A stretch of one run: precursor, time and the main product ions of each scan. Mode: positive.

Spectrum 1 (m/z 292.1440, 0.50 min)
71.0400	161
98.0690	141
98.0961	999
101.0221	956
101.0288	211
112.1101	137
114.1038	125
116.1060	234
116.1122	230
134.1149	161
146.0960	134
156.1329	149
156.1423	432
159.0639	222
174.1444	374
174.1552	269
175.1582	214
186.0919	121

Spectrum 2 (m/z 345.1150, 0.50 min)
91.0532	252
103.0555	177
117.0605	76
118.0678	999
119.0448	89
119.0516	97
120.0812	520
121.0879	136
123.0471	55
136.0759	624
137.0751	61
147.0414	108
147.0491	100
160.0706	61
165.0554	748
214.1441	73
224.1108	72
268.1701	62

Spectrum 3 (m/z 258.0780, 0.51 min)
72.0495	284
82.9901	189
84.0823	113
98.0981	149
99.0483	104
99.0637	176
102.0592	101
111.0415	113
114.0673	428
114.0925	651
137.0886	153
152.0480	104
153.0757	110
159.0361	128
160.0724	999
171.0611	124
195.0810	115
217.1140	131

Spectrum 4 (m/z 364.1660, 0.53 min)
69.0314	76
99.0431	60
121.1024	132
127.1122	90
128.0910	266
157.0704	109
189.0526	92
192.0814	99
192.1236	65
196.1331	146
199.9489	65
200.1436	92
214.1447	999
215.1504	323
243.0540	62
265.1566	60
286.0511	76
346.1884	201

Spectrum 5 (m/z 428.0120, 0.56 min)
104.1120	152
116.1070	62
126.0766	67
128.0488	95
136.0611	999
158.0418	62
169.1015	106
190.1229	70
192.0078	101
192.0388	62
196.0065	62
232.0849	104
232.0981	72
292.9883	95
299.0301	57
312.0112	65
340.1238	59
348.0791	77

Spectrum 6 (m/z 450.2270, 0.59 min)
156.0327	59
176.9024	42
215.1147	160
215.1315	55
216.1194	64
236.1486	999
237.1502	192
273.9812	44
276.0075	116
297.0783	72
335.0757	55
390.0936	82

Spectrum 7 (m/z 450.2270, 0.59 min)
208.9311	46
215.1061	84
215.1181	100
236.1514	999
237.1389	46
237.1611	105

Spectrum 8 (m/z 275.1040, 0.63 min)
69.0508	60
76.0490	440
118.0464	345
118.0523	999
120.0701	63
121.0661	60
140.0125	60
140.0518	52
144.0659	56
156.1035	65
160.0705	609
160.0814	107
171.1017	90
174.0837	87
177.0973	183
198.1019	127
212.0693	69
215.1241	69

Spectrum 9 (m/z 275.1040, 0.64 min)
67.0499	59
72.0444	57
76.0521	158
100.0465	108
102.0584	76
118.0512	999
126.0728	111
135.0730	55
138.0616	157
139.0669	81
154.9757	65
156.0757	112
156.0972	62
156.1061	59
160.0728	959
174.0912	156
177.0986	435
212.0065	87

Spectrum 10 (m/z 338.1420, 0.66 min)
87.0609	107
108.0780	77
113.0703	89
116.0504	999
134.0571	116
136.0556	77
158.0152	140
162.0460	125
169.0675	83
169.1066	146
175.1192	376
175.1307	230
189.0659	125
235.8280	80
238.0800	125
247.0354	77
257.0141	77
311.1250	80

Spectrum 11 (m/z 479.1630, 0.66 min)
126.0567	157
127.0579	104
138.0555	999
139.0578	91
144.0673	76
168.0657	506
185.0256	74
186.0604	68
186.0755	129
199.0310	63
204.0930	277
223.1051	93
234.9814	61
235.0055	49
275.0905	57
384.1423	53
434.0544	53
436.1266	57

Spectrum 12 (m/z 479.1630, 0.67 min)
126.0571	211
138.0551	999
139.0612	75
144.0654	101
168.0618	126
168.0785	77
176.1045	122
186.0724	170
186.1567	224
204.0760	98
204.0904	195
244.1584	77
253.1257	72
268.0998	72
305.0230	80
426.0545	96
434.8955	82
435.9949	202

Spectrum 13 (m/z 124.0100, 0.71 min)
78.0339	999
79.0403	74
80.0493	797

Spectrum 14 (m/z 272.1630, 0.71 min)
58.0689	57
76.0511	76
96.0788	98
96.0859	188
97.0659	126
97.0910	89
98.0977	151
102.0547	108
114.0906	391
114.0973	94
118.0514	206
121.1025	147
138.1282	999
154.0975	66
160.0711	191
172.1081	412
177.0994	138
198.1128	80

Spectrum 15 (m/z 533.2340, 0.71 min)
143.0981	84
173.0935	999
239.1030	381
284.1238	108
284.1383	110
302.1408	529
303.1445	109
316.1866	89
333.1986	115
338.1340	115
343.1794	112
373.1699	716
375.1029	107
399.2075	148
416.2079	97
444.1986	310
444.2179	418
461.0357	84

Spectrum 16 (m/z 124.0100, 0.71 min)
78.0337	999
79.0387	74
80.0496	848

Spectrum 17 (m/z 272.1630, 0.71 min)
72.0471	56
76.0515	57
96.0822	191
97.0643	289
97.0881	189
98.0952	239
102.0554	155
112.0540	99
114.0942	493
118.0507	177
121.1039	268
138.1274	999
154.0962	95
160.0695	65
172.1071	229
172.1134	103
177.0977	142
228.1356	93

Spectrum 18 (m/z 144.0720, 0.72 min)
65.0446	101
68.0602	71
79.0619	82
80.0526	43
80.0614	67
81.0706	89
84.0819	999
84.0882	338
96.0522	43

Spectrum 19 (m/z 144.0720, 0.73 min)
84.0806	999
84.0868	268
84.9590	104
97.0306	41
115.0484	63
144.0750	51

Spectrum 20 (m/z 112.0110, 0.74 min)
50.0171	139
53.0017	61
57.0402	69
66.0341	119
68.0040	61
75.0111	155
76.0137	58
76.0201	158
84.0882	58
94.0221	208
94.0301	999
95.0277	158
95.0386	53

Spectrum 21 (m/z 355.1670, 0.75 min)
113.9934	238
114.9661	105
128.1092	173
180.0778	176
183.0675	121
224.1421	130
240.1794	272
241.1578	999
242.1669	339
255.1173	167
266.1150	102
266.1845	552
266.1962	320
284.0803	176
310.1828	142
338.1736	811
339.1799	176
339.1935	223

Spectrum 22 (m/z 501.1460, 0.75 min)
152.0690	353
186.1120	256
195.0699	305
226.0702	999
247.1406	329
253.0728	438
256.9880	280
280.1004	475
298.0894	313
298.1000	268
327.1189	365
340.1149	487
373.1280	670
429.0969	280
429.1365	718
429.1536	850
429.1846	280
501.1391	401

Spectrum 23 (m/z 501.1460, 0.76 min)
171.0737	200
200.0297	258
239.1151	250
254.0468	316
267.1151	200
270.1460	200
284.0574	275
298.0084	200
298.0910	204
299.0954	283
310.0654	225
351.1097	300
351.1281	208
355.1930	208
380.1026	250
415.8294	250
429.1479	999
501.1444	225

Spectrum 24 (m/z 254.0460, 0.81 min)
78.0393	133
83.0917	149
96.0480	106
97.9930	193
110.0713	90
133.0348	114
137.0919	122
138.1307	81
139.9941	73
142.0934	84
147.0742	166
151.0508	111
156.1453	147
161.0701	79
165.1035	73
179.0436	999
192.0732	76
208.1056	185

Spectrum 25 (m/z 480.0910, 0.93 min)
139.0583	110
168.0659	140
186.0073	139
186.0164	117
189.0136	98
189.0218	157
199.1205	94
228.0169	999
229.0228	92
229.0297	242
232.0376	99
243.0266	241
243.0353	155
255.0319	128
261.0300	102
261.0449	140
271.0980	94
315.0466	138

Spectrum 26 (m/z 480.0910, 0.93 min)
138.0524	47
139.0617	57
144.0742	43
205.1005	124
228.0184	999
229.0297	73
240.0319	43
243.0282	222
244.0438	113
252.0181	59
261.0321	57
261.0436	77
261.0586	88
262.0435	64
297.0308	43
315.0519	225
318.0737	45
393.1328	68

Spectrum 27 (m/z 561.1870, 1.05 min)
190.0405	283
190.1133	298
228.0661	358
239.0387	343
244.0800	582
281.0649	403
298.9800	328
311.0746	388
336.0833	358
353.0923	328
379.1541	417
397.1918	358
400.0254	298
428.1679	895
429.1439	313
471.1747	283
483.1639	388
489.1707	999

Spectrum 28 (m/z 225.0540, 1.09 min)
96.0830	182
98.9781	78
112.0787	82
112.1127	62
120.0133	118
120.0237	186
121.0804	76
122.0640	122
130.0525	91
136.0945	97
136.1180	146
138.9664	72
150.0617	76
151.9797	131
163.0279	999
169.0604	144
191.0186	76
194.0282	63

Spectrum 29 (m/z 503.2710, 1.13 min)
98.0587	356
147.0801	999
167.0739	684
208.0231	342
216.0184	438
244.1427	547
253.0053	452
295.1425	438
312.1273	342
323.1173	534
365.0054	356
383.0786	369
442.2863	506
446.2455	356
459.2724	342
486.2599	356
487.1592	383
503.2737	695

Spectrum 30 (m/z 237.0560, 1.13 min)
91.0619	53
117.0592	57
118.0642	138
128.0498	566
128.0594	100
129.0513	75
146.0625	999
147.0637	166
163.0267	48

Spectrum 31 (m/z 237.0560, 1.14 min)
109.0470	64
117.0675	59
118.0615	52
121.0750	45
128.0499	908
129.0538	63
146.0226	50
146.0595	999
146.0680	406
147.0624	63
176.1164	45

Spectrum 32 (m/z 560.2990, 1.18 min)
120.0694	999
154.0500	315
183.1357	289
201.1784	276
218.1314	329
221.0771	447
227.0576	315
257.0883	539
286.0340	276
402.0009	315
463.7162	289
473.8615	289
489.2657	434
489.2823	578
505.1332	618
543.2838	605
543.3087	880
544.2992	657

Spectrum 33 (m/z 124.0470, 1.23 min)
65.0430	594
67.0495	411
68.0121	424
69.0500	716
77.0400	442
79.0604	518
80.0531	366
81.0625	731
82.0706	411
84.0471	442
94.0652	564
94.0694	812
96.0868	762
97.0827	396
107.0658	533
108.0419	999
109.0518	670
122.0661	579

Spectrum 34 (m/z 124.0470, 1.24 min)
58.0643	399
65.0454	371
67.0173	780
77.0403	742
79.0563	285
80.0481	933
80.0543	647
81.0575	899
82.0629	585
95.0653	385
96.0776	271
96.0826	286
106.0708	873
107.0478	285
108.0400	285
108.0490	343
109.0534	999
110.0502	300

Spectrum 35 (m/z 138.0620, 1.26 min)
55.9304	434
67.0576	999
77.0413	547
80.0501	849
91.0523	942
92.0505	415
94.0519	358
94.0632	339
95.0690	451
95.0762	630
96.0770	754
96.9632	584
103.0539	528
105.0488	377
108.0873	339
110.0918	339
119.0738	339
124.0597	358

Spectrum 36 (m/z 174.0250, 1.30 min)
79.0604	71
80.0465	62
91.0525	52
101.0463	52
103.0579	114
104.0506	150
105.0420	52
115.0533	49
117.0611	54
118.0648	127
119.0284	48
128.0374	60
128.0485	264
130.0652	642
131.0671	215
131.0755	54
146.0610	999
146.0717	147

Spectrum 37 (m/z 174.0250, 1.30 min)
70.0665	88
77.0368	61
94.0691	81
96.9693	59
98.1004	61
103.0522	105
117.0565	218
118.0718	206
128.0505	673
128.1089	71
129.0526	154
129.0608	69
130.0554	177
130.0620	507
130.0709	377
131.0698	340
146.0590	999
147.0639	130

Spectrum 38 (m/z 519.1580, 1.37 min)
226.0787	109
244.0819	214
285.0512	134
316.1012	999
317.2016	188
336.1126	94
347.1262	91
351.1097	104
368.7545	101
368.9920	98
376.8375	170
400.9524	101
429.1517	438
447.1599	915
447.1790	203
448.1605	137
501.1437	127
503.2757	185

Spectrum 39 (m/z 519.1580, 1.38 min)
100.1161	369
139.9248	149
226.0721	354
244.0791	323
258.9404	138
288.2082	226
316.1030	589
328.8475	154
352.1180	138
411.1220	154
415.2406	174
429.1467	472
447.1622	999
447.1792	200
448.1594	200
449.0812	144
475.2358	159
501.1876	269

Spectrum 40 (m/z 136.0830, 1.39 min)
65.0438	379
79.0575	353
80.0604	154
91.0551	338
93.0607	107
93.0762	236
95.0895	143
103.0521	133
106.0697	206
107.0732	225
109.0128	154
110.0367	184
110.1019	205
116.0641	225
119.0340	277
120.0819	507
121.0889	999
134.0908	102

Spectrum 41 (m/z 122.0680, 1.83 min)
65.0349	103
77.0363	140
77.0416	643
78.0351	133
78.0429	92
79.0543	918
80.0550	103
81.0366	109
81.0430	113
91.0557	200
94.0652	108
104.0467	118
105.0745	113
106.0670	668
106.0735	595
107.0715	999
120.0798	843
120.0879	136

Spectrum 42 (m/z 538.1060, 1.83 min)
131.0550	42
200.0735	64
231.0434	788
231.0598	107
232.0385	68
235.0182	60
263.0154	40
265.0326	113
265.1025	42
289.0269	58
289.0492	93
293.0234	61
306.0587	999
317.0308	74
334.0522	845
409.0782	92
409.0921	78
456.0822	43

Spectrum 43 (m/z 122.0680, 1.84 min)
53.0375	99
77.0399	622
79.0544	646
80.0462	75
80.0641	137
81.0724	69
91.0492	86
92.0498	82
93.0395	62
93.0549	75
103.0598	72
106.0649	838
107.0710	999
120.0777	127

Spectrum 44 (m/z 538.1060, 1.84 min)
130.0488	159
153.0666	87
184.0687	97
190.0566	87
211.0293	216
231.0454	999
259.0147	90
261.0368	115
289.0293	152
306.0425	147
306.0590	662
307.0641	232
307.0773	102
317.0274	185
334.0538	603
335.0637	101
411.9458	90
520.1096	92

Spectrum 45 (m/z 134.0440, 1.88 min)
77.0411	375
78.0333	102
78.0405	46
79.0538	999
79.0583	783
80.0543	102
80.0630	105
81.0702	563
82.0780	49
91.0536	128
91.0603	84
92.0466	107
93.0569	71
93.0645	69
106.0673	77
115.0595	77
117.0445	148
118.0658	289

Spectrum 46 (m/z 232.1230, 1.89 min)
72.0431	120
73.9484	95
85.0263	82
85.0344	64
112.0518	75
114.0543	175
114.0618	219
127.0354	145
132.0648	673
132.0714	354
143.0823	84
149.0724	66
158.0759	95
171.0964	70
214.1449	999
214.1806	100
214.2250	80
215.1463	84

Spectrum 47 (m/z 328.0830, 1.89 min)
118.0635	103
131.0791	112
152.9018	101
153.0895	81
170.0421	999
170.0540	251
170.1033	101
171.0527	238
183.0008	92
200.0786	146
208.0700	103
214.0736	84
214.0819	81
236.0942	117
254.0771	115
267.1109	101
271.0861	313
310.1361	103

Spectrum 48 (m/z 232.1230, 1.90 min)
55.0591	43
56.0551	110
72.0474	117
82.0707	63
83.0877	99
85.0220	69
85.0336	269
95.0768	63
98.0982	96
105.0362	90
114.0532	262
118.0658	73
122.0992	50
132.0676	328
149.0782	86
196.1283	111
196.9634	64
214.1461	999

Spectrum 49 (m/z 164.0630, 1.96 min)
91.0574	91
93.0318	200
94.0397	180
96.0652	94
103.0615	107
108.0426	109
119.0336	163
120.0408	673
120.0468	410
121.0513	999
122.0539	223
122.0651	160
123.0659	253
133.0596	93
136.1156	85
148.0705	135
149.0710	356
162.0754	281

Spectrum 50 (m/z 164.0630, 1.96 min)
93.0304	94
93.0384	81
94.0414	139
96.0608	71
118.0645	86
119.0377	176
120.0433	999
120.0637	86
121.0497	672
121.0571	411
122.0607	533
123.0642	103
123.0720	114
137.0900	90
149.0600	159
149.0688	246
149.0793	107
162.0786	500

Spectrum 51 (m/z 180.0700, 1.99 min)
91.0531	236
93.0571	152
94.0673	341
104.0560	174
107.0689	140
110.0614	189
118.0683	140
119.0748	155
121.0898	353
125.0532	164
134.0962	999
135.0269	189
135.0967	209
147.0693	177
162.0936	250
162.1277	213
164.0717	341
165.0785	496

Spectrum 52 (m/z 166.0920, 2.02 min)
77.0435	250
84.9559	216
84.9615	999
103.0017	46
106.0640	50
111.0725	128
115.0618	63
120.0851	133
120.0906	89
121.0826	52
135.0900	52
135.1066	117
139.0562	61
147.0988	54
148.0865	56
148.0962	67
148.1095	168
148.1200	175

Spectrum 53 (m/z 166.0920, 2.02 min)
84.9610	999
92.0576	59
96.0675	71
96.0727	64
104.0458	81
105.0727	62
107.0745	290
107.0829	62
108.0774	118
118.0648	111
120.0772	121
121.0304	74
122.0591	98
138.0557	115
138.0599	279
139.0641	98
148.1085	132
148.1158	405

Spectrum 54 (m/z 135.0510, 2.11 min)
65.0383	113
77.0386	616
79.0542	83
91.0541	665
94.0476	76
95.0470	40
105.0733	75
107.0490	999
108.0546	94
115.0528	64
115.0611	68
119.0478	108
120.0849	79

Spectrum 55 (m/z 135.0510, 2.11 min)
77.0357	222
77.0399	264
77.0440	158
79.0571	102
91.0530	448
95.0488	61
96.0526	49
106.0723	77
107.0506	999
119.0483	57
121.0895	59

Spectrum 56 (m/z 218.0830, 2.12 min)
69.0467	121
96.0517	203
96.0575	215
97.0651	485
100.0374	134
100.0447	97
114.0651	434
114.0733	240
132.0922	110
145.0797	195
158.1011	305
159.1058	999
160.1096	187
172.0476	142
186.0866	787
186.1017	212
187.0928	153
201.0790	90

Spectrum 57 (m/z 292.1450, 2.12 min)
98.0937	284
98.1015	251
101.0251	999
110.0258	80
112.1233	78
114.1366	78
116.1037	183
116.1156	90
136.0742	111
136.1154	80
156.1418	495
156.1514	113
159.0668	285
164.1046	92
174.0714	86
174.1491	460
174.1607	141
274.1716	188

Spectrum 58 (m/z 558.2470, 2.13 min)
158.0928	278
159.1043	709
175.1174	420
177.1022	298
203.0834	647
234.0889	204
289.0012	187
349.1333	233
376.0999	267
377.1784	221
377.1981	999
378.1837	227
378.1991	386
394.2224	216
427.1015	187
437.0717	250
513.2589	317
514.2448	530

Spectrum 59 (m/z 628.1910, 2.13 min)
72.0834	118
121.0263	127
161.1086	122
245.1651	113
258.1364	904
335.0507	127
355.2148	132
365.1262	118
370.1958	118
431.1053	146
434.1659	574
452.1832	119
462.1365	118
471.1330	122
484.1145	122
610.1896	999
610.2081	464
611.2053	297

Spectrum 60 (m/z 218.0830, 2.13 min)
96.0527	129
96.0580	350
100.0393	314
114.0668	600
115.0578	110
128.0483	143
142.0800	110
145.0754	101
158.0937	271
158.1020	214
159.1041	774
172.0453	111
173.1320	108
175.1321	113
177.1469	108
186.0823	324
186.0911	999
187.0855	103

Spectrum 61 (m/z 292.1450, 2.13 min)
73.0298	95
81.0735	84
98.0985	416
101.0232	999
114.0916	103
116.1064	191
116.1126	105
138.1242	114
138.1310	110
141.0550	102
156.1406	316
159.0660	530
159.0765	103
170.0289	110
174.1489	832
174.1599	177
175.1578	108
205.1170	71

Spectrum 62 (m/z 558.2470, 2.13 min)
115.0924	434
120.0865	365
159.0999	773
175.1149	248
175.1263	531
254.1174	269
303.1407	303
320.1813	275
345.0911	344
360.1570	393
360.1757	234
361.1660	248
377.1946	999
386.2297	289
404.1812	227
428.9990	262
431.0304	255
513.2541	318

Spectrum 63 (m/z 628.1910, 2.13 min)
176.0595	259
178.1311	126
222.1152	140
240.1292	161
248.0555	217
258.1331	465
276.1494	304
303.0821	136
314.1435	178
382.1452	140
434.1614	500
452.1794	351
535.2415	133
571.1500	161
610.1992	999
610.2653	143
611.1949	242
611.2119	376

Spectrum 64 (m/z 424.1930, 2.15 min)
130.9335	64
207.0808	53
214.9844	60
222.1370	69
226.1396	142
230.0692	94
231.0434	77
244.1554	999
245.1757	112
264.1623	69
272.0755	68
273.0029	77
305.0338	92
309.0933	59
335.1260	55
406.2081	370
407.2312	92
410.0664	57

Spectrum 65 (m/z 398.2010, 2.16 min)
135.0538	56
155.0311	54
160.0764	55
160.9665	51
177.0368	75
177.1072	100
200.1503	117
222.1690	99
228.1370	58
235.1456	118
236.0886	102
251.1415	63
281.1455	839
281.1581	999
282.1532	161
325.0547	56
335.0269	63
338.2011	59

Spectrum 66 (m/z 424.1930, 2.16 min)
106.0321	111
147.0770	120
163.0619	103
177.1078	83
205.0916	94
222.1246	111
244.1602	999
245.1565	262
264.1103	106
277.0991	117
292.1357	88
326.1021	86
352.6556	148
384.0716	166
406.2066	530
406.2270	148
407.1078	166
407.2142	134

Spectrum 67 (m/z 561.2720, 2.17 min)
281.1490	999
281.1602	294
282.1555	224

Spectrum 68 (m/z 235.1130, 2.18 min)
91.0604	110
105.0771	103
106.0626	170
107.0542	95
116.0480	123
117.0584	97
119.0464	90
119.0542	205
131.0540	210
133.0658	202
134.0596	999
135.0659	125
147.0473	622
147.0769	119
175.1291	102
176.0897	124
218.1215	94
220.0558	92

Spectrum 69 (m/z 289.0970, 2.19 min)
99.0448	105
100.0426	143
111.0482	163
116.1121	96
121.0631	87
121.0844	143
121.0978	93
127.0402	999
138.0291	186
144.0803	105
145.0825	125
149.1129	105
158.1075	111
166.0962	201
182.0808	90
187.1416	111
190.0211	90
212.1114	102

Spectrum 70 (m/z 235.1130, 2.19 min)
91.0525	95
103.0563	91
106.0597	91
107.0477	155
107.0527	299
107.0617	98
116.0485	135
116.0580	105
131.0466	174
133.0604	153
133.0683	173
134.0608	999
134.9249	100
148.0783	239
150.9571	118
151.1012	98
164.1124	93
175.1175	114

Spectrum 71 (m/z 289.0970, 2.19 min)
53.0415	115
85.0353	121
109.0310	101
116.1078	152
121.0872	259
127.0338	391
127.0416	999
130.0551	90
143.0581	129
144.0912	93
154.0461	160
154.0624	110
156.1063	96
156.1356	110
169.0732	146
207.1174	96
212.1085	101
214.0910	101

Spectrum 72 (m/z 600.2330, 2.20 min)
163.0709	60
177.1051	82
258.1329	364
258.1438	417
276.1424	999
276.1519	474
278.0688	62
322.1130	62
365.9880	70
384.0721	67
402.1878	70
411.1620	67
420.2029	145
441.2488	82
450.1094	70
495.2885	80
565.2467	82
582.2448	150

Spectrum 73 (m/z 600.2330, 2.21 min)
84.0492	174
258.1353	999
259.1475	227
276.1409	752
277.1465	144
292.0290	103
298.1503	100
340.0552	127
359.9362	94
403.2165	109
420.1893	308
436.0592	147
438.1961	168
516.2402	100
528.8821	144
541.1984	97
582.2369	312
600.2372	237

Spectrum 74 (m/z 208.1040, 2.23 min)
84.9605	999
93.0684	116
100.1130	130
103.0563	198
108.0731	146
116.9982	111
120.9554	298
121.0874	515
132.0783	127
135.0961	149
144.0885	100
148.1127	116
149.0237	114
162.1176	119
163.1219	130
180.0513	130
191.0856	125
191.1183	116

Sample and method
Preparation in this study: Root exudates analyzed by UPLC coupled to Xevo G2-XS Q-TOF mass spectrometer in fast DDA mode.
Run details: run type: pooled QC
Title: CoverCrop RootExudates LCMS/MS DDA
